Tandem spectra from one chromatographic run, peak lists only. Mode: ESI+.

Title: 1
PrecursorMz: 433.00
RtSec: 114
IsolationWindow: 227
Peak m/z,Int.
379.121,100.0
59.061,78.5
98.988,56.2
210.149,51.0
55.055,49.6
85.035,46.4
145.050,45.7
163.060,36.5
228.160,25.0
69.034,22.0
319.100,21.2
337.212,19.6
57.070,16.4
97.032,15.7
127.039,15.2
62.929,14.1
215.097,13.9
100.116,13.7
380.125,13.0
217.068,12.4
91.059,11.2
349.111,10.9
172.116,10.8
81.041,10.2
149.023,10.0
180.888,9.9
187.058,9.8
55.018,9.7
END

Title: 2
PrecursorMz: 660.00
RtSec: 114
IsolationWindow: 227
Peak m/z,Int.
59.061,100.0
542.178,85.4
156.954,76.8
557.148,61.1
379.121,54.7
234.990,50.3
573.111,45.6
91.063,40.3
85.035,38.1
325.113,29.7
379.033,26.8
237.080,25.6
97.032,24.6
73.047,24.5
100.116,24.1
543.181,23.8
551.177,20.2
69.034,19.0
581.187,18.3
371.101,17.2
163.060,15.0
225.043,14.8
240.910,14.4
541.175,14.2
81.041,13.8
167.056,13.4
158.974,13.0
355.070,13.0
END

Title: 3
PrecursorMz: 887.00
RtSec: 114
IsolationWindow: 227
Peak m/z,Int.
156.954,100.0
541.175,35.5
188.902,19.0
172.928,18.9
379.121,16.3
91.063,14.0
80.955,12.3
167.056,9.3
299.063,8.8
217.069,7.5
73.047,7.5
187.058,6.9
542.177,6.8
371.101,5.8
239.095,5.2
201.074,5.0
833.241,5.0
835.244,4.8
290.920,4.7
832.238,4.5
225.043,4.4
158.950,4.0
82.953,3.5
285.010,3.4
347.095,3.3
380.127,3.2
190.900,3.1
END

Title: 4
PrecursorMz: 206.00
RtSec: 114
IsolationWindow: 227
Peak m/z,Int.
72.937,100.0
150.969,71.6
132.958,58.6
55.935,56.2
62.929,54.3
85.035,32.9
69.034,26.1
64.927,24.9
57.935,21.2
100.116,20.8
55.055,19.5
70.958,16.4
59.061,15.5
90.953,14.7
98.979,13.3
119.019,13.2
57.034,12.1
95.054,11.5
59.931,10.5
55.018,9.9
71.049,9.8
131.974,9.2
97.032,9.1
75.046,9.1
79.960,8.9
53.039,8.9
99.048,8.7
56.965,8.5
END

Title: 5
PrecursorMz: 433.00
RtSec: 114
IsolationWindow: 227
Peak m/z,Int.
379.121,100.0
59.061,60.7
210.149,46.4
98.988,46.3
145.050,44.2
85.035,41.5
55.055,37.5
163.060,32.4
319.100,22.0
228.160,20.6
69.034,18.4
337.212,17.3
127.039,15.5
380.125,15.1
57.070,13.3
215.097,12.6
97.032,12.4
349.111,12.1
100.116,11.2
355.223,10.9
62.929,10.7
217.068,10.5
91.059,10.0
172.116,10.0
187.058,9.1
180.888,8.7
143.016,8.3
149.024,8.1
END

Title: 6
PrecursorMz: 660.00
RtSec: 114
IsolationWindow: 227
Peak m/z,Int.
59.061,100.0
542.178,90.3
156.954,66.9
557.148,64.8
379.121,59.9
573.112,51.7
234.990,45.9
91.063,41.1
85.035,33.8
325.113,33.3
237.080,24.6
543.180,23.1
97.032,22.2
379.033,21.6
73.047,18.2
69.034,17.4
371.101,17.0
551.177,16.6
100.116,16.1
541.174,15.6
167.056,13.2
225.043,12.6
216.980,12.6
81.041,12.4
299.063,12.2
240.909,12.1
217.069,11.8
163.060,11.8
END

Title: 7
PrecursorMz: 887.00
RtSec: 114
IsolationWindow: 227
Peak m/z,Int.
156.954,100.0
541.174,47.6
379.121,20.8
188.902,19.4
172.929,18.3
91.063,13.8
80.955,12.4
187.058,9.1
299.061,8.8
217.069,8.7
73.047,7.9
167.056,7.7
542.177,7.6
285.010,6.5
239.095,6.2
201.074,6.1
833.238,6.0
158.950,5.6
225.043,5.2
380.125,4.8
237.080,4.7
832.240,4.7
185.042,4.5
355.070,4.1
371.102,3.9
395.095,3.8
233.042,3.6
277.000,3.1
END

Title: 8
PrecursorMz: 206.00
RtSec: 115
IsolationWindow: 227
Peak m/z,Int.
72.937,100.0
150.969,90.5
132.958,71.6
62.929,60.2
55.935,56.7
85.035,43.8
69.034,37.7
64.927,33.4
100.116,31.6
55.055,26.8
57.935,22.9
70.958,19.4
98.979,18.7
90.953,17.8
119.019,17.4
59.061,15.8
95.054,14.4
75.046,13.6
57.034,13.5
116.986,13.0
71.049,12.6
55.018,11.6
73.028,11.1
99.048,11.1
56.965,11.1
131.974,11.1
97.032,11.0
87.050,10.8
END

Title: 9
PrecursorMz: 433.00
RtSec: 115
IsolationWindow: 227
Peak m/z,Int.
379.121,100.0
59.061,68.5
210.149,45.3
98.988,45.2
85.035,44.7
145.050,42.2
55.055,40.4
163.060,32.5
228.160,21.3
319.100,21.2
69.034,20.6
337.212,15.6
380.125,14.5
215.097,14.3
57.070,14.1
97.032,14.0
127.039,13.5
100.116,11.6
349.111,11.1
62.929,10.4
91.059,10.3
217.068,9.8
172.116,9.2
55.018,8.9
187.058,8.7
81.041,8.1
355.223,7.8
91.063,7.6
END

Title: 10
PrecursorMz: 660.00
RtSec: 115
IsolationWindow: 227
Peak m/z,Int.
542.178,100.0
59.061,98.8
557.148,76.7
156.954,61.2
379.121,52.3
234.990,48.8
573.112,42.8
91.063,42.0
543.180,37.7
85.035,34.2
325.113,28.1
237.079,24.4
379.033,23.4
97.032,19.2
558.152,18.6
551.177,18.0
73.047,17.8
100.116,17.3
541.174,16.8
371.102,15.9
69.034,15.8
167.055,15.3
225.043,14.9
299.062,14.0
158.974,13.1
581.187,12.9
176.985,11.5
80.955,11.5
END

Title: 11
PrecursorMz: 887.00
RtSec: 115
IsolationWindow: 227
Peak m/z,Int.
156.954,100.0
541.174,68.1
379.122,23.8
188.902,22.2
172.929,16.9
91.063,14.6
542.178,14.3
217.069,10.7
187.058,10.6
80.955,9.6
299.062,8.2
73.047,8.1
167.056,8.0
239.095,7.2
833.239,6.8
832.237,6.2
285.010,5.9
359.029,5.9
225.043,5.8
834.236,5.3
85.035,5.2
201.073,5.1
237.080,4.8
347.095,4.6
97.032,4.4
380.125,4.2
234.990,4.1
395.095,3.9
END

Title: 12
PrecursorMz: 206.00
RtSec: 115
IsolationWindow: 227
Peak m/z,Int.
72.937,100.0
150.969,96.3
132.958,70.8
62.929,61.9
55.935,53.6
85.035,47.3
69.034,39.0
64.927,29.1
100.116,28.2
55.055,25.4
98.979,21.1
57.935,19.9
90.953,18.3
59.061,18.2
119.019,18.2
57.034,15.5
70.958,15.4
97.032,15.3
95.054,14.5
99.048,14.0
79.961,13.5
75.046,13.3
53.039,12.7
55.018,12.1
87.050,11.4
116.986,11.2
111.044,11.1
73.029,11.1
END

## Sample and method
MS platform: Q Exactive HF-X
Study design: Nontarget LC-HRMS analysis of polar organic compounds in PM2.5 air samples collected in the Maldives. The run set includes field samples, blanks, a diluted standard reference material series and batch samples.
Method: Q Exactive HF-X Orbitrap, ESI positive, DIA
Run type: blank
Dataset: MCOH LC-Orbitrap HRMS ESI+ POC Dataset
